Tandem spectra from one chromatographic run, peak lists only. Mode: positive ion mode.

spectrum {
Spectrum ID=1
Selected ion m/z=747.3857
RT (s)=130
#	mz	I
1	147.1118	0.08
2	185.1702	0.16
3	209.0869	0.10
4	213.1639	0.15
5	262.1407	0.11
6	355.1595	0.12
7	357.2040	0.10
8	374.1210	0.10
9	448.1921	0.16
10	486.2668	0.09
11	535.2479	0.23
12	536.2408	0.13
13	622.0286	0.08
14	747.3874	1.00
}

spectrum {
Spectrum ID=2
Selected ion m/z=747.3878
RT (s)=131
#	mz	I
1	138.0497	0.09
2	145.0586	0.09
3	147.1111	0.11
4	204.0945	0.09
5	213.1522	0.07
6	245.0781	0.08
7	262.1339	0.21
8	274.0945	0.10
9	300.1513	0.07
10	389.1285	0.07
11	448.2040	0.07
12	535.2335	0.44
13	536.2549	0.08
14	747.3865	1.00
}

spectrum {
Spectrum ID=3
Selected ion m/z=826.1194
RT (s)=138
#	mz	I
1	132.0804	0.01
2	146.0611	0.02
3	159.0944	0.01
4	188.0702	0.53
5	189.0716	0.06
6	205.0959	0.21
7	206.0980	0.02
8	621.8629	0.01
9	622.0267	1.00
10	623.0322	0.12
11	624.0315	0.03
}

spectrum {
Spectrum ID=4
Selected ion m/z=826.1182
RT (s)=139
#	mz	I
1	146.0607	0.03
2	188.0699	0.50
3	189.0730	0.05
4	205.0963	0.24
5	206.1014	0.02
6	621.8896	0.01
7	622.0278	1.00
8	623.0317	0.15
9	624.0417	0.02
}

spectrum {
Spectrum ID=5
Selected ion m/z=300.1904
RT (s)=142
#	mz	I
1	84.0811	0.10
2	86.0997	0.10
3	102.0570	0.13
4	110.0721	0.24
5	129.1002	0.15
6	130.0923	0.12
7	136.0591	0.47
8	147.1126	0.10
9	173.1304	0.12
10	175.1171	0.13
11	187.1052	1.00
12	201.1214	0.10
13	204.1311	0.23
14	249.0875	0.10
}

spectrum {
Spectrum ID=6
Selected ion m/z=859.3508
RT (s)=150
#	mz	I
1	145.0470	0.09
2	163.0587	0.56
3	168.0647	0.08
4	173.0931	0.27
5	186.0793	0.11
6	204.0854	1.00
7	325.1122	0.14
8	366.1361	0.41
9	431.2080	0.08
10	528.1974	0.17
11	532.2569	0.09
12	690.2477	0.11
13	704.3422	0.60
14	705.3417	0.14
}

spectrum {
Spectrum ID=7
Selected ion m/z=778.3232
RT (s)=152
#	mz	I
1	127.0387	0.10
2	163.0600	0.39
3	168.0669	0.15
4	186.0733	0.17
5	204.0858	1.00
6	205.0899	0.18
7	274.1373	0.12
8	366.1380	0.23
9	367.1427	0.11
10	431.2155	0.11
11	528.1901	0.10
12	532.2603	0.25
13	704.3444	0.40
14	705.3492	0.12
}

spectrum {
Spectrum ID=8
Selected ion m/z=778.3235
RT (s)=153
#	mz	I
1	145.0470	0.08
2	163.0589	0.38
3	168.0646	0.07
4	173.0938	0.26
5	186.0726	0.11
6	204.0856	1.00
7	205.0918	0.15
8	366.1373	0.34
9	431.2170	0.11
10	501.2688	0.11
11	528.1879	0.07
12	532.2579	0.16
13	704.3437	0.47
14	705.3516	0.12
}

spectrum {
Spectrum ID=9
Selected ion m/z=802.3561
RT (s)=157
#	mz	I
1	213.0845	0.42
2	242.1524	0.24
3	243.1080	0.37
4	326.1693	0.66
5	327.1291	0.25
6	442.1525	0.27
7	454.2297	0.62
8	455.2307	0.23
9	459.1834	0.31
10	460.1649	0.29
11	477.1916	0.81
12	568.2789	0.42
13	785.3354	0.27
14	802.3541	1.00
}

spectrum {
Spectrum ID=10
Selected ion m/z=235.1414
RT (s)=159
#	mz	I
1	93.0450	0.11
2	95.0597	0.04
3	110.0717	1.00
4	111.0764	0.10
5	122.0689	0.04
6	137.1089	0.02
7	138.0632	0.03
8	164.1169	0.11
9	166.0615	0.11
10	176.1192	0.03
11	178.1340	0.14
12	209.1369	0.04
13	220.1049	0.07
14	223.1530	0.07
}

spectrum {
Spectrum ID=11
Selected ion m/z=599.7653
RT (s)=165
#	mz	I
1	136.0756	1.00
2	137.0774	0.09
3	175.0715	0.13
4	203.0661	0.14
5	234.1440	0.13
6	235.1419	0.18
7	338.1329	0.07
8	348.1177	0.52
9	349.1214	0.08
10	362.2056	0.07
11	366.1286	0.29
12	433.2359	0.08
13	465.1925	0.07
14	562.2786	0.07
}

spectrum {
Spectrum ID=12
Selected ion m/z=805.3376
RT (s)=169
#	mz	I
1	129.1018	1.00
2	213.0865	0.26
3	226.1162	0.27
4	235.1178	0.13
5	244.1281	0.55
6	344.1281	0.15
7	355.1535	0.14
8	373.1632	0.29
9	374.1708	0.10
10	433.1711	0.50
11	434.1799	0.11
12	585.2516	0.13
13	786.3714	0.15
14	805.3469	0.58
}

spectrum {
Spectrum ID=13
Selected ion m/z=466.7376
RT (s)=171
#	mz	I
1	86.0949	0.18
2	110.0715	0.19
3	126.0909	0.16
4	136.0753	1.00
5	147.0763	0.49
6	147.1123	0.16
7	156.0767	0.17
8	175.1170	0.20
9	187.0720	0.16
10	199.1786	0.57
11	201.1202	0.15
12	227.1694	0.17
13	265.1149	0.20
14	286.1422	0.18
}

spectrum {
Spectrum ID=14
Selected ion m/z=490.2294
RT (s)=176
#	mz	I
1	120.0804	1.00
2	175.1176	0.17
3	177.1019	0.27
4	201.1224	0.15
5	203.1007	0.51
6	205.0951	0.21
7	215.1379	0.14
8	231.0963	0.49
9	237.1308	0.20
10	255.1442	0.29
11	272.1679	0.20
12	276.1341	0.57
13	343.2057	0.49
14	458.2321	0.27
}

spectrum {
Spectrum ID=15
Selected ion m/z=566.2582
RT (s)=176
#	mz	I
1	102.0547	0.20
2	136.0746	0.13
3	173.0916	0.07
4	201.0854	1.00
5	202.0905	0.10
6	205.0988	0.06
7	215.1375	0.07
8	219.0961	0.18
9	258.1061	0.07
10	337.1969	0.06
11	489.2669	0.09
12	493.2533	0.07
13	521.7329	0.10
14	566.2579	0.08
}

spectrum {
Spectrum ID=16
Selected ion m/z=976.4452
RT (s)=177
#	mz	I
1	175.1284	0.03
2	186.0846	0.02
3	204.0842	0.04
4	205.0493	0.02
5	215.1365	0.02
6	229.1534	0.02
7	254.1098	0.02
8	272.1775	0.02
9	343.2032	0.07
10	538.2501	0.02
11	774.2726	0.02
12	787.9579	0.03
13	973.4722	0.02
14	976.4443	1.00
}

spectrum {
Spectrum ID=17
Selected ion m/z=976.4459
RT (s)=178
#	mz	I
1	187.1131	0.06
2	201.1185	0.05
3	203.1021	0.06
4	204.0877	0.09
5	205.1202	0.03
6	343.2070	0.09
7	344.2094	0.06
8	359.1335	0.06
9	429.1479	0.04
10	458.2311	0.05
11	470.2654	0.04
12	471.2558	0.04
13	526.2687	0.05
14	976.4487	1.00
}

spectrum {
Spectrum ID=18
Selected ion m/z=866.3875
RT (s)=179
#	mz	I
1	129.0995	0.06
2	147.1145	0.10
3	240.0954	0.17
4	244.1300	0.08
5	245.1874	0.24
6	258.1094	0.20
7	262.1396	0.06
8	301.1515	0.06
9	329.1406	0.23
10	409.2090	0.15
11	458.1841	0.24
12	459.1853	0.07
13	538.2570	0.06
14	866.3940	1.00
}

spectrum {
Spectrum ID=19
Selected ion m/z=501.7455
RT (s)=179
#	mz	I
1	102.0561	0.04
2	175.1182	0.07
3	181.0605	0.13
4	199.0700	0.10
5	217.0809	0.84
6	218.0833	0.07
7	232.1390	0.08
8	244.0910	0.08
9	245.0753	1.00
10	246.0784	0.11
11	315.1284	0.07
12	344.1452	0.07
13	345.2223	0.06
14	416.2601	0.15
}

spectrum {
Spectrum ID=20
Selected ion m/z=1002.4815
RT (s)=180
#	mz	I
1	155.0287	0.04
2	204.0829	0.08
3	206.0911	0.04
4	244.1266	0.07
5	274.1133	0.04
6	311.1779	0.05
7	329.1770	0.05
8	366.1327	0.04
9	380.1466	0.05
10	473.1549	0.04
11	474.2337	0.05
12	489.2390	0.05
13	639.2933	0.04
14	1002.4788	1.00
}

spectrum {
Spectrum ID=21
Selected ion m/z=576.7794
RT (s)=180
#	mz	I
1	120.0817	0.79
2	129.1041	0.16
3	136.0770	0.33
4	176.1052	0.30
5	186.0856	0.19
6	187.1012	0.23
7	204.1327	0.20
8	221.1290	1.00
9	231.1042	0.29
10	249.1212	0.30
11	252.1058	0.18
12	333.1762	0.24
13	573.3344	0.31
14	574.3273	0.32
}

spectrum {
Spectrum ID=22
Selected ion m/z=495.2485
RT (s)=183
#	mz	I
1	104.0540	0.36
2	129.0660	0.28
3	129.1016	0.36
4	183.1490	1.00
5	185.0926	0.49
6	187.1070	0.77
7	211.1454	0.46
8	213.1218	0.29
9	215.0991	0.31
10	242.1474	0.37
11	243.1324	0.60
12	326.1710	0.31
13	388.1996	0.48
14	450.2239	0.39
}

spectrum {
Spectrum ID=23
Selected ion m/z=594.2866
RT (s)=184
#	mz	I
1	158.0927	0.68
2	186.0867	1.00
3	213.1220	0.14
4	215.1376	0.13
5	232.1378	0.17
6	245.0759	0.16
7	284.0824	0.12
8	301.1125	0.39
9	316.1156	0.13
10	326.0952	0.12
11	430.1554	0.60
12	431.1641	0.13
13	529.2297	0.15
14	594.2900	0.12
}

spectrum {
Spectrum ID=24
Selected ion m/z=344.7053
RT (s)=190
#	mz	I
1	84.0821	0.26
2	86.0981	0.23
3	120.0842	0.18
4	129.1031	0.38
5	130.0864	0.20
6	136.0752	0.20
7	147.1128	0.59
8	173.1286	0.18
9	175.1185	0.32
10	187.1410	0.76
11	215.1392	0.24
12	226.1527	0.22
13	244.1634	1.00
14	245.1682	0.25
}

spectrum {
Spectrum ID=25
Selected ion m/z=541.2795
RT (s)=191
#	mz	I
1	86.0974	0.03
2	136.0768	0.07
3	142.1201	0.03
4	143.1192	0.04
5	187.1433	1.00
6	188.1461	0.11
7	200.1371	0.03
8	215.1370	0.24
9	257.1593	0.03
10	258.1449	0.05
11	275.1682	0.07
12	278.1126	0.04
13	388.2509	0.03
14	480.1712	0.04
}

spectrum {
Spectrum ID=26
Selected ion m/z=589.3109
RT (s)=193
#	mz	I
1	173.0920	0.28
2	197.1274	0.26
3	203.1024	0.25
4	213.1223	0.35
5	215.1371	0.89
6	231.0989	0.41
7	243.1343	0.25
8	268.0796	0.26
9	279.1430	0.23
10	310.1749	1.00
11	311.1728	0.22
12	360.1398	0.78
13	360.2111	0.25
14	459.2093	0.44
}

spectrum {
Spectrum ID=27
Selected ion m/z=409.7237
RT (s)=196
#	mz	I
1	120.0811	0.78
2	129.1017	0.73
3	130.0860	0.42
4	136.0747	1.00
5	143.1178	0.52
6	147.1133	0.61
7	169.1349	0.86
8	187.1073	0.81
9	197.1277	0.52
10	215.1025	0.41
11	234.1224	0.48
12	294.1801	0.65
13	311.1712	0.49
14	408.2229	0.59
}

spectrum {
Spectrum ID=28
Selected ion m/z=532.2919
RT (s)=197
#	mz	I
1	86.0964	0.26
2	159.0750	0.35
3	187.1050	0.28
4	201.0867	0.31
5	213.1606	0.27
6	215.1393	0.71
7	219.1328	0.27
8	243.1318	1.00
9	249.1092	0.38
10	277.1188	0.48
11	290.1700	0.46
12	314.1686	0.26
13	331.1580	0.26
14	532.2993	0.36
}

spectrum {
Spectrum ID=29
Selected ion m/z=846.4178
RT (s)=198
#	mz	I
1	201.1228	0.70
2	243.1319	0.64
3	314.2033	0.74
4	315.1273	0.57
5	329.1475	0.38
6	404.1761	0.58
7	428.2219	0.29
8	443.2468	0.59
9	517.2954	0.28
10	533.2178	0.46
11	628.3277	0.53
12	646.3053	0.43
13	757.3739	0.55
14	846.4178	1.00
}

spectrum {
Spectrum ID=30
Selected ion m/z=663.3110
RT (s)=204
#	mz	I
1	187.1070	0.19
2	201.1180	0.16
3	229.1194	0.26
4	275.1363	0.23
5	285.1186	0.19
6	303.1298	0.29
7	368.1516	0.23
8	386.1663	0.52
9	404.1725	0.18
10	517.2056	0.25
11	628.3414	1.00
12	629.3435	0.58
13	630.3448	0.21
14	663.3207	0.19
}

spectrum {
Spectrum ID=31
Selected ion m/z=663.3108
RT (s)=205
#	mz	I
1	175.1203	0.17
2	201.1212	0.15
3	202.0815	0.21
4	229.1173	0.21
5	230.0760	0.16
6	245.1133	0.16
7	257.1222	0.21
8	285.1228	0.23
9	303.1266	0.26
10	386.1655	0.23
11	517.2087	0.18
12	535.2202	0.19
13	628.3420	1.00
14	629.3515	0.25
}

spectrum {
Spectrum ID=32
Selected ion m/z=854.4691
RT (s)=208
#	mz	I
1	427.2300	0.15
2	510.2749	0.13
3	527.2940	0.14
4	538.2703	0.29
5	540.3085	0.15
6	555.2855	0.47
7	556.2859	0.25
8	623.3521	0.19
9	640.3818	0.18
10	651.3422	0.39
11	652.3450	0.16
12	653.3481	0.13
13	668.3712	1.00
14	669.3773	0.35
}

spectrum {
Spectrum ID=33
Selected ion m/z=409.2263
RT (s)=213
#	mz	I
1	84.0827	0.18
2	86.0990	0.26
3	110.0717	0.24
4	120.0790	0.20
5	129.1024	0.29
6	130.0857	0.22
7	143.1171	1.00
8	147.1122	0.29
9	159.0915	0.74
10	171.1139	0.18
11	201.1198	0.12
12	204.1328	0.50
13	252.1035	0.12
14	390.2120	0.22
}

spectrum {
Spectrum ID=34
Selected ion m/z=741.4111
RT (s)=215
#	mz	I
1	101.0705	0.17
2	136.0737	0.18
3	177.0529	0.25
4	211.1433	0.20
5	326.1689	0.20
6	377.1872	0.19
7	398.1598	0.35
8	497.2308	0.33
9	511.2428	0.36
10	582.3214	0.22
11	610.3165	0.23
12	611.3165	0.20
13	628.3267	0.21
14	741.4167	1.00
}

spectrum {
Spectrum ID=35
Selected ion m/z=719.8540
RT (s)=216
#	mz	I
1	175.1211	0.19
2	186.0880	0.18
3	201.1231	0.32
4	229.1546	0.21
5	303.1330	0.19
6	361.1838	0.42
7	386.1628	0.22
8	398.2043	0.22
9	416.2127	0.22
10	499.2635	0.17
11	628.3392	1.00
12	629.3491	0.44
13	649.2977	0.21
14	719.8593	0.51
}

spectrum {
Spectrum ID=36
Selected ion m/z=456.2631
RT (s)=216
#	mz	I
1	86.0984	0.38
2	120.0781	0.62
3	136.0759	0.46
4	163.0385	0.49
5	200.1390	0.61
6	201.1224	0.34
7	204.1001	0.92
8	205.1054	0.38
9	212.1013	0.51
10	229.1543	1.00
11	292.1977	0.98
12	308.1953	0.45
13	311.1707	0.37
14	454.2281	0.37
}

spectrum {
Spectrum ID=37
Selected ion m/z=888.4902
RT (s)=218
#	mz	I
1	147.1070	0.03
2	204.1375	0.03
3	213.1236	0.05
4	242.1519	0.05
5	276.1292	0.05
6	386.1973	0.04
7	390.2125	0.21
8	400.2087	0.05
9	471.2848	0.08
10	499.2798	0.10
11	500.2939	0.05
12	647.3518	0.05
13	686.3475	0.04
14	888.4921	1.00
}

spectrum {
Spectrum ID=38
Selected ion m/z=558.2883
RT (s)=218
#	mz	I
1	136.0772	0.25
2	162.0527	0.91
3	190.0489	0.77
4	205.0995	0.33
5	208.0601	1.00
6	215.1358	0.32
7	227.1665	0.24
8	229.1541	0.24
9	233.0922	0.49
10	243.1293	0.32
11	247.1062	0.35
12	296.1898	0.23
13	299.1682	0.31
14	334.0943	0.24
}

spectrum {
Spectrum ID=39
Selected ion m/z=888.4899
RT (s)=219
#	mz	I
1	204.1348	0.06
2	205.0841	0.08
3	215.1362	0.09
4	268.0813	0.06
5	390.2103	0.18
6	400.2130	0.08
7	499.2881	0.13
8	503.2938	0.08
9	560.3094	0.08
10	647.3498	0.07
11	658.3796	0.07
12	685.3574	0.08
13	805.4285	0.08
14	888.4863	1.00
}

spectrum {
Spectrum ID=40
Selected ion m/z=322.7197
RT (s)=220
#	mz	I
1	84.0821	0.14
2	86.0976	0.52
3	120.0787	0.11
4	129.1019	0.24
5	130.0864	0.40
6	142.1207	0.14
7	143.1169	0.98
8	147.1126	0.46
9	169.1307	0.10
10	187.1431	1.00
11	188.1447	0.09
12	197.1266	0.22
13	215.1398	0.16
14	260.1945	0.20
}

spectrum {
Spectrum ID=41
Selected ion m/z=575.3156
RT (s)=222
#	mz	I
1	120.0795	0.24
2	201.1229	0.32
3	229.1210	0.17
4	229.1530	1.00
5	230.1234	0.17
6	231.1098	0.23
7	233.1633	0.26
8	248.1393	0.44
9	259.1069	0.19
10	276.1321	0.30
11	300.1889	0.18
12	314.1669	0.18
13	330.1467	0.21
14	347.1687	0.22
}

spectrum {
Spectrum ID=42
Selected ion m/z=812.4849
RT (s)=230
#	mz	I
1	215.1370	0.96
2	228.1368	0.21
3	313.2175	0.23
4	314.2082	0.21
5	371.2253	0.18
6	467.2603	0.54
7	481.2770	0.46
8	485.2739	0.35
9	570.3680	0.38
10	580.3446	0.91
11	581.3501	0.39
12	598.3560	1.00
13	599.3628	0.39
14	812.4916	0.35
}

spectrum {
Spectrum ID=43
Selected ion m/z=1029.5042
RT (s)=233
#	mz	I
1	190.0485	0.10
2	208.0585	0.09
3	229.1529	0.08
4	248.1529	0.07
5	263.1336	0.13
6	319.0998	0.11
7	352.1128	0.12
8	405.2020	0.08
9	446.2637	0.33
10	447.2525	0.07
11	473.2546	0.07
12	522.1322	0.06
13	574.7938	0.07
14	1029.5039	1.00
}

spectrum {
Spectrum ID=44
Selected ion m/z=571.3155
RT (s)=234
#	mz	I
1	146.0594	0.16
2	171.1456	0.20
3	172.0361	0.32
4	174.0549	0.21
5	177.0580	0.20
6	190.0547	0.26
7	192.0638	0.14
8	215.1379	0.51
9	222.0763	0.58
10	229.1546	1.00
11	230.1579	0.21
12	243.1319	0.25
13	312.1890	0.34
14	342.2003	0.18
}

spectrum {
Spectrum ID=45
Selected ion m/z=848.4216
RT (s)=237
#	mz	I
1	187.1070	0.11
2	215.1079	0.10
3	300.1961	0.13
4	328.1850	0.26
5	429.1966	0.18
6	443.2139	0.52
7	444.2109	0.13
8	445.2259	0.09
9	487.2494	0.15
10	514.2874	0.19
11	542.2796	1.00
12	543.2805	0.35
13	846.4473	0.08
14	848.4341	0.19
}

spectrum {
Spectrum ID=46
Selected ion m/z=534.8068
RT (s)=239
#	mz	I
1	86.0964	0.18
2	171.1120	0.34
3	175.1179	0.15
4	239.1736	0.07
5	270.1072	0.13
6	284.1955	0.28
7	304.1590	0.07
8	369.1770	0.11
9	393.2115	1.00
10	393.7137	0.45
11	394.2112	0.12
12	417.2416	0.12
13	516.3145	0.21
14	517.3133	0.08
}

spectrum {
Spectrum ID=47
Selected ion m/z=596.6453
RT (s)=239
#	mz	I
1	120.0789	0.24
2	129.1023	0.27
3	136.0768	0.25
4	147.1143	0.37
5	173.1276	0.32
6	187.1437	1.00
7	199.1810	0.28
8	200.1384	0.32
9	201.1205	0.43
10	203.1024	0.31
11	215.1375	0.80
12	243.1338	0.39
13	489.2623	0.24
14	510.2682	0.25
}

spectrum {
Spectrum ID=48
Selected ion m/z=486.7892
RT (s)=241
#	mz	I
1	110.0720	0.29
2	120.0824	1.00
3	129.1021	0.67
4	130.0848	0.37
5	136.0772	0.73
6	143.1173	0.36
7	147.1111	0.58
8	159.0901	0.30
9	173.1307	0.27
10	175.1164	0.35
11	185.0918	0.33
12	243.1313	0.41
13	244.1638	0.48
14	428.2538	0.33
}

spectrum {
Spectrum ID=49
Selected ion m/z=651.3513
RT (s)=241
#	mz	I
1	229.1519	0.18
2	369.1798	0.30
3	387.1906	0.24
4	405.1990	0.17
5	452.2519	0.21
6	482.2647	0.34
7	500.2767	0.30
8	518.2852	0.13
9	536.2998	0.14
10	567.3155	0.30
11	597.3250	0.48
12	598.3278	0.15
13	633.3492	0.16
14	651.3507	1.00
}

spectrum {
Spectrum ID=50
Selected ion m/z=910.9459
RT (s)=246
#	mz	I
1	186.0793	0.21
2	201.1315	0.24
3	205.1184	0.34
4	207.0695	0.47
5	369.1295	0.30
6	370.1215	0.28
7	440.3009	0.22
8	594.3548	0.40
9	599.8510	0.32
10	617.2861	0.53
11	641.3580	0.53
12	793.4341	0.22
13	909.4133	0.25
14	910.9431	1.00
}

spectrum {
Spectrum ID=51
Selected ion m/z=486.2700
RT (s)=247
#	mz	I
1	86.0977	0.50
2	110.0719	0.65
3	120.0821	1.00
4	129.1042	0.72
5	136.0744	0.43
6	175.1176	0.33
7	199.1777	0.39
8	204.1365	0.36
9	229.1512	0.30
10	235.1186	0.33
11	237.1214	0.66
12	345.2245	0.65
13	386.1776	0.31
14	458.3092	0.48
}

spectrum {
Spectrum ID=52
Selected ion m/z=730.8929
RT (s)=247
#	mz	I
1	116.0731	0.08
2	126.0227	0.11
3	209.1275	0.07
4	214.1446	0.08
5	227.1758	0.13
6	229.1542	1.00
7	230.1551	0.09
8	242.1604	0.06
9	337.2588	0.07
10	369.2332	0.05
11	462.2705	0.18
12	477.3145	0.06
13	480.2790	0.19
14	614.3487	0.08
}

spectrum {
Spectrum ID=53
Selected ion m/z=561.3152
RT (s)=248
#	mz	I
1	132.1012	0.21
2	136.0789	0.15
3	200.1395	0.13
4	213.0839	0.25
5	223.1073	1.00
6	229.1540	0.21
7	231.1715	0.21
8	251.1027	0.50
9	287.1331	0.21
10	305.1789	0.17
11	333.1806	0.22
12	380.1457	0.62
13	381.1446	0.16
14	398.1687	0.28
}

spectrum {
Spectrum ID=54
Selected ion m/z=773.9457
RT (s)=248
#	mz	I
1	126.0223	0.02
2	337.2505	0.03
3	355.2651	0.02
4	462.2661	0.19
5	463.2686	0.05
6	480.2770	1.00
7	481.2803	0.27
8	482.2791	0.08
9	483.2798	0.02
10	498.2876	0.20
11	499.2922	0.05
12	500.2883	0.02
13	516.2974	0.09
14	517.3020	0.02
}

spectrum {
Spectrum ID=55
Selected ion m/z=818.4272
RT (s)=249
#	mz	I
1	247.0958	0.06
2	337.2441	0.08
3	338.2553	0.06
4	462.2748	0.23
5	463.2700	0.08
6	480.2777	1.00
7	481.2782	0.30
8	482.2825	0.12
9	493.2213	0.06
10	498.2926	0.11
11	499.2910	0.06
12	605.3687	0.06
13	628.3284	0.08
14	629.3373	0.07
}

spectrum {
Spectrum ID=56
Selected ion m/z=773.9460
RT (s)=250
#	mz	I
1	126.0221	0.04
2	337.2502	0.03
3	355.2605	0.02
4	462.2654	0.20
5	463.2691	0.06
6	464.2674	0.02
7	480.2761	1.00
8	481.2793	0.29
9	482.2771	0.08
10	498.2876	0.24
11	499.2909	0.07
12	500.2908	0.02
13	516.2980	0.10
14	517.3013	0.03
}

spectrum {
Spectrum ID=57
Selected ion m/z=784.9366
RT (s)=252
#	mz	I
1	126.0218	0.06
2	462.2657	0.26
3	463.2706	0.10
4	480.2780	1.00
5	481.2800	0.29
6	482.2758	0.09
7	498.2886	0.22
8	499.3010	0.10
9	516.3000	0.19
10	520.2689	0.10
11	532.2924	0.09
12	538.2796	0.63
13	539.2978	0.18
14	540.2797	0.06
}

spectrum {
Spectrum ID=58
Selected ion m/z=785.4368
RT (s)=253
#	mz	I
1	126.0237	0.09
2	355.2535	0.07
3	462.2684	0.23
4	463.2730	0.06
5	478.2642	0.08
6	480.2768	1.00
7	481.2788	0.46
8	482.2869	0.11
9	498.2873	0.29
10	499.2895	0.09
11	516.2955	0.12
12	538.2819	0.67
13	539.2897	0.23
14	540.2797	0.06
}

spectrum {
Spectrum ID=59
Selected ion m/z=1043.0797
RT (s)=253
#	mz	I
1	462.2684	0.12
2	480.2750	1.00
3	481.2800	0.38
4	482.2868	0.21
5	498.2899	0.42
6	499.2827	0.19
7	514.2780	0.17
8	516.2986	0.52
9	517.3017	0.23
10	532.2923	0.64
11	538.2873	0.41
12	1031.5917	0.91
13	1032.5881	0.55
14	1033.5814	0.23
}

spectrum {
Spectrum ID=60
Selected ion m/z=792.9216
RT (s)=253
#	mz	I
1	115.0381	0.04
2	126.0197	0.06
3	320.1593	0.05
4	462.1958	0.05
5	462.2678	0.26
6	463.2693	0.07
7	480.2772	1.00
8	481.2820	0.25
9	482.2779	0.16
10	496.2702	0.07
11	498.2899	0.14
12	499.2858	0.06
13	532.2846	0.06
14	538.2852	0.16
}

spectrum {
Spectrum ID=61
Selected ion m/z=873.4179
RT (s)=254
#	mz	I
1	231.0639	0.15
2	256.1602	0.10
3	388.0965	0.56
4	462.2704	0.16
5	473.1830	0.19
6	480.2710	0.21
7	481.2796	0.15
8	501.1807	0.63
9	502.1855	0.19
10	572.2203	1.00
11	573.2238	0.32
12	643.2568	0.84
13	644.2519	0.26
14	756.3361	0.18
}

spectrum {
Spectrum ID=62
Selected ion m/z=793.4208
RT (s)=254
#	mz	I
1	126.0200	0.16
2	208.0661	0.07
3	337.2472	0.09
4	462.2676	0.27
5	463.2719	0.15
6	480.2739	1.00
7	481.2730	0.38
8	482.2882	0.11
9	484.2484	0.08
10	498.2870	0.25
11	499.2809	0.09
12	500.2075	0.06
13	532.2862	0.10
14	538.2733	0.13
}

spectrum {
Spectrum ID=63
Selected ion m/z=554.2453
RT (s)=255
#	mz	I
1	136.0392	0.09
2	136.0749	0.06
3	146.0608	1.00
4	162.0551	0.18
5	174.0532	0.11
6	190.0496	0.14
7	192.0639	0.12
8	222.0726	0.11
9	462.2553	0.05
10	463.2748	0.05
11	480.2704	0.05
12	518.2231	0.05
13	536.2375	0.15
14	554.2444	0.28
}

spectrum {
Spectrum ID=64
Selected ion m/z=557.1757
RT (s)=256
#	mz	I
1	126.0235	0.06
2	146.0595	1.00
3	147.0621	0.09
4	162.0542	0.30
5	174.0547	0.27
6	175.0550	0.04
7	190.0494	0.13
8	191.0527	0.03
9	192.0655	0.18
10	222.0755	0.15
11	246.0751	0.04
12	462.2657	0.03
13	554.2408	0.03
14	555.2498	0.04
}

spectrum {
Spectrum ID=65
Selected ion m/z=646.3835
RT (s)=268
#	mz	I
1	86.0977	0.03
2	141.1021	0.02
3	169.0971	0.03
4	199.1786	0.06
5	215.1379	1.00
6	216.1416	0.13
7	227.1759	0.18
8	286.1747	0.13
9	287.1778	0.02
10	301.1066	0.02
11	340.2579	0.05
12	382.2126	0.03
13	497.2385	0.04
14	568.2689	0.03
}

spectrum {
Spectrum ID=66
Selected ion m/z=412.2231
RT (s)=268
#	mz	I
1	110.0716	0.25
2	116.0761	0.17
3	147.0440	0.31
4	155.0810	0.57
5	177.0545	0.86
6	178.0579	0.17
7	183.1118	0.22
8	201.1229	1.00
9	202.1286	0.16
10	209.1044	0.13
11	226.1163	0.53
12	251.1522	0.20
13	266.1556	0.26
14	284.1716	0.15
}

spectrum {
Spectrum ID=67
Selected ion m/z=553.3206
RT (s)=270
#	mz	I
1	129.1025	1.00
2	143.1196	0.48
3	157.0900	0.69
4	173.1299	0.46
5	185.1626	0.45
6	192.1216	0.49
7	211.1408	0.64
8	213.1581	0.46
9	217.1325	0.74
10	227.0982	0.45
11	245.1218	0.55
12	249.1727	0.44
13	462.2706	0.46
14	536.2251	0.63
}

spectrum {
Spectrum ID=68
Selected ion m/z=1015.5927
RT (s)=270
#	mz	I
1	337.2487	0.05
2	462.2661	1.00
3	463.2687	0.38
4	464.2783	0.12
5	480.2251	0.06
6	480.2731	0.79
7	481.2787	0.23
8	482.2793	0.07
9	498.2851	0.82
10	499.2898	0.28
11	500.2957	0.06
12	516.2958	0.40
13	517.3004	0.12
14	1015.5929	0.05
}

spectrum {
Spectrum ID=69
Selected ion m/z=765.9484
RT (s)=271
#	mz	I
1	337.2571	0.10
2	462.2675	1.00
3	463.2681	0.34
4	464.2724	0.21
5	480.2086	0.05
6	480.2758	0.77
7	481.2804	0.29
8	482.2820	0.07
9	483.2773	0.04
10	498.2893	0.55
11	499.2926	0.19
12	500.2940	0.08
13	516.2960	0.39
14	517.2938	0.08
}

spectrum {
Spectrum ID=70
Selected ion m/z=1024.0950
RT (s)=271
#	mz	I
1	462.2649	0.39
2	463.2654	0.11
3	480.2753	0.34
4	481.2806	0.15
5	498.2846	0.79
6	499.2897	0.26
7	500.2736	0.10
8	500.3167	0.08
9	516.2963	1.00
10	517.2972	0.41
11	1015.5971	0.38
12	1016.5980	0.19
13	1017.6013	0.06
14	1018.6052	0.09
}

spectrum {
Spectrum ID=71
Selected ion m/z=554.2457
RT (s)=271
#	mz	I
1	120.0822	0.05
2	189.0721	0.05
3	196.1296	0.06
4	209.1287	0.05
5	211.1392	0.07
6	250.1310	0.05
7	262.1892	0.05
8	338.2575	0.09
9	462.2626	0.07
10	500.2087	0.07
11	518.2289	0.11
12	536.1868	0.05
13	536.2347	0.12
14	554.2471	1.00
}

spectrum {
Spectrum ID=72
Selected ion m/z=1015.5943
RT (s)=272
#	mz	I
1	337.2492	0.11
2	462.1899	0.05
3	462.2653	1.00
4	463.2257	0.05
5	463.2688	0.27
6	464.2752	0.07
7	480.2763	0.63
8	481.2812	0.16
9	482.2793	0.08
10	498.2869	0.52
11	499.2877	0.12
12	500.3009	0.05
13	516.3041	0.17
14	517.3033	0.08
}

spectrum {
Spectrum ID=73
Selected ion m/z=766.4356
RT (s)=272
#	mz	I
1	229.1504	0.06
2	337.2516	0.22
3	338.2529	0.07
4	462.2661	1.00
5	463.2687	0.26
6	464.2765	0.16
7	480.2763	0.53
8	481.2830	0.20
9	482.2700	0.07
10	498.2876	0.55
11	499.2934	0.13
12	500.2837	0.06
13	516.2957	0.30
14	517.2976	0.07
}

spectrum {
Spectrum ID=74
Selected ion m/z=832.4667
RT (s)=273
#	mz	I
1	175.1132	0.09
2	251.0927	0.11
3	310.2091	0.14
4	337.2484	0.12
5	338.2558	0.10
6	364.1863	0.20
7	365.1826	0.10
8	462.2655	1.00
9	463.2708	0.29
10	480.2801	0.28
11	498.2855	0.08
12	560.2973	0.10
13	673.4034	0.13
14	829.0201	0.10
}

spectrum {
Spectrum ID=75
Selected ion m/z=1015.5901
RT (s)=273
#	mz	I
1	337.2512	0.25
2	338.2532	0.16
3	462.2644	1.00
4	463.2658	0.33
5	464.2567	0.17
6	480.2781	0.67
7	481.2849	0.29
8	498.1995	0.08
9	498.2915	0.72
10	499.2988	0.28
11	501.2903	0.10
12	516.2989	0.43
13	518.3003	0.12
14	538.2751	0.11
}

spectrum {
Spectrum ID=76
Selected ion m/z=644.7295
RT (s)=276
#	mz	I
1	201.1225	0.33
2	212.1023	0.69
3	214.1162	0.18
4	244.1639	1.00
5	245.1667	0.24
6	296.1954	0.35
7	314.2047	0.21
8	325.1838	0.19
9	357.2423	0.28
10	385.2472	0.25
11	546.8430	0.23
12	569.4000	0.18
13	627.3463	0.24
14	640.4406	0.33
}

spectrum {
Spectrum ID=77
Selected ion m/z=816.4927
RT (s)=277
#	mz	I
1	244.1625	0.19
2	337.2514	0.16
3	338.2531	0.08
4	462.2649	1.00
5	463.2682	0.35
6	464.2617	0.12
7	480.2742	0.33
8	481.2737	0.10
9	482.2733	0.07
10	498.2881	0.20
11	499.2957	0.09
12	513.3005	0.06
13	516.3040	0.08
14	726.4297	0.06
}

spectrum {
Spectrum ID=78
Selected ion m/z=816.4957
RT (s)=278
#	mz	I
1	207.0699	0.06
2	227.1422	0.06
3	244.1604	0.10
4	319.2461	0.07
5	337.2569	0.23
6	385.2525	0.06
7	462.2656	1.00
8	463.2731	0.23
9	464.2766	0.07
10	480.2718	0.40
11	481.2889	0.07
12	498.2898	0.29
13	499.2903	0.10
14	516.2953	0.06
}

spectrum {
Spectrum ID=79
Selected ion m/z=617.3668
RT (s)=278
#	mz	I
1	86.0997	0.62
2	165.0566	0.52
3	213.1267	0.73
4	233.1644	0.61
5	235.1090	0.51
6	261.1610	0.93
7	293.2135	0.51
8	318.1684	0.57
9	367.1218	1.00
10	462.2699	0.58
11	470.2525	0.72
12	473.2229	0.54
13	520.2723	0.63
14	554.2498	0.54
}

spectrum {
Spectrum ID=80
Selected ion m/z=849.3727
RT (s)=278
#	mz	I
1	147.0456	0.33
2	177.0526	0.81
3	323.0879	0.45
4	326.2299	0.12
5	411.1866	0.29
6	439.1825	1.00
7	440.1886	0.24
8	462.2665	0.18
9	463.2693	0.13
10	557.2318	0.24
11	585.2198	0.39
12	587.2364	0.12
13	615.2291	0.39
14	616.2369	0.19
}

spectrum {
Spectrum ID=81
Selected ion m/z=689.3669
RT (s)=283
#	mz	I
1	86.0968	0.17
2	120.0819	0.36
3	159.1129	0.77
4	187.1062	1.00
5	201.1198	0.14
6	217.1328	0.23
7	243.1356	0.18
8	245.1308	0.27
9	316.1529	0.55
10	317.1525	0.17
11	480.2734	0.16
12	632.3773	0.55
13	633.3217	0.15
14	633.3741	0.24
}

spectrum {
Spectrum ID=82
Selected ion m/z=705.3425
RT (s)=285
#	mz	I
1	110.0713	0.10
2	120.0811	0.13
3	126.0223	0.17
4	136.0745	0.07
5	162.0544	0.35
6	163.0589	0.06
7	190.0492	0.42
8	208.0605	1.00
9	209.0653	0.11
10	337.2469	0.10
11	338.2509	0.07
12	462.2665	0.13
13	480.2756	0.13
14	481.2793	0.07
}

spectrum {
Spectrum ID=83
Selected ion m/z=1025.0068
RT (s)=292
#	mz	I
1	207.0664	0.12
2	232.1395	0.29
3	436.2135	0.27
4	442.2769	0.94
5	443.2777	0.29
6	535.2843	1.00
7	536.2833	0.19
8	553.3004	0.75
9	554.2959	0.14
10	571.3156	0.13
11	700.3568	0.16
12	801.3799	0.17
13	847.4290	0.15
14	872.4048	0.16
}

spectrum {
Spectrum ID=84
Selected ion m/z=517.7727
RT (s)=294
#	mz	I
1	86.0978	0.51
2	110.0726	0.55
3	155.0817	0.43
4	167.0924	0.44
5	178.0602	0.35
6	195.0875	1.00
7	226.1190	0.63
8	272.1576	0.22
9	284.1707	0.39
10	308.1690	0.28
11	355.2117	0.25
12	423.1989	0.23
13	462.2693	0.44
14	492.2679	0.27
}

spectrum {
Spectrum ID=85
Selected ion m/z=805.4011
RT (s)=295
#	mz	I
1	120.0817	0.40
2	175.1185	0.16
3	187.1069	0.34
4	215.1022	0.39
5	261.1631	0.12
6	262.1473	0.25
7	317.1471	0.14
8	318.1480	0.12
9	362.1707	1.00
10	363.1738	0.27
11	475.2525	0.30
12	476.2572	0.14
13	532.2706	0.12
14	554.2581	0.18
}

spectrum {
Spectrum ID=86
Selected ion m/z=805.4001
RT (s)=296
#	mz	I
1	120.0813	0.19
2	187.1071	0.18
3	215.1011	0.49
4	262.1489	0.21
5	318.1795	0.11
6	362.1259	0.11
7	362.1689	1.00
8	363.1867	0.12
9	425.2196	0.14
10	475.2491	0.47
11	476.2616	0.13
12	532.2755	0.10
13	554.2632	0.12
14	717.3346	0.14
}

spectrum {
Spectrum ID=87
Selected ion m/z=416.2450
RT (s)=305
#	mz	I
1	86.0931	0.15
2	110.0721	1.00
3	122.0717	0.25
4	132.0112	0.78
5	155.0838	0.31
6	166.0603	0.17
7	167.0953	0.29
8	178.0601	0.40
9	184.1139	0.15
10	187.0760	0.45
11	195.0875	0.95
12	209.1033	0.35
13	226.1168	0.20
14	230.1215	0.95
}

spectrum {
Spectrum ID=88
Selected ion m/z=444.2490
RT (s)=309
#	mz	I
1	84.0436	0.06
2	107.0866	0.06
3	120.0817	0.08
4	121.0639	0.06
5	122.0601	0.07
6	138.0904	1.00
7	139.0911	0.11
8	140.1068	0.13
9	145.0288	0.07
10	148.0599	0.06
11	151.0842	0.05
12	207.1461	0.12
13	235.1444	0.09
14	251.1729	0.43
}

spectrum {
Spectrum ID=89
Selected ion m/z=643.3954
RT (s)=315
#	mz	I
1	110.0729	0.11
2	110.1091	0.08
3	120.0788	0.11
4	136.0718	0.08
5	147.0422	0.09
6	177.0520	0.13
7	199.1791	0.40
8	211.1421	0.08
9	227.1737	1.00
10	228.1795	0.15
11	261.1146	0.09
12	326.2424	0.11
13	327.2541	0.08
14	474.2665	0.09
}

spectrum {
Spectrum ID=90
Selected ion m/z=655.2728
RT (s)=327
#	mz	I
1	84.0831	0.04
2	129.1034	0.08
3	130.0658	0.03
4	141.0642	0.03
5	153.1284	0.04
6	159.0927	0.04
7	165.0934	0.05
8	173.1346	0.03
9	187.1436	0.05
10	286.1107	0.04
11	314.1025	0.03
12	461.2586	0.04
13	479.2707	0.03
14	655.2721	1.00
}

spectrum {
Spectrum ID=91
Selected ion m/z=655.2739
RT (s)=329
#	mz	I
1	110.0725	0.05
2	120.0842	0.08
3	129.1004	0.05
4	136.0757	0.09
5	147.1123	0.04
6	155.0851	0.04
7	185.0582	0.05
8	192.0672	0.04
9	251.1986	0.05
10	284.1736	0.05
11	400.1927	0.05
12	503.1830	0.04
13	596.2512	0.05
14	655.2722	1.00
}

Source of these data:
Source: Mus musculus
Acquired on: maXis
Run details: extract: methanol-water (7:3); treatment: gavage of Glycocholic acid; material: ileum; background: antibiotic treated (ampicillin, vancomycin, neomycin, metronidazole); health: healthy; method: C18 reverse phase, ESI positive, maXis Impact HD
Project: Antibiotic Mice All Tissue
Keywords: Antibiotics, Bile Acids, Mice tissue
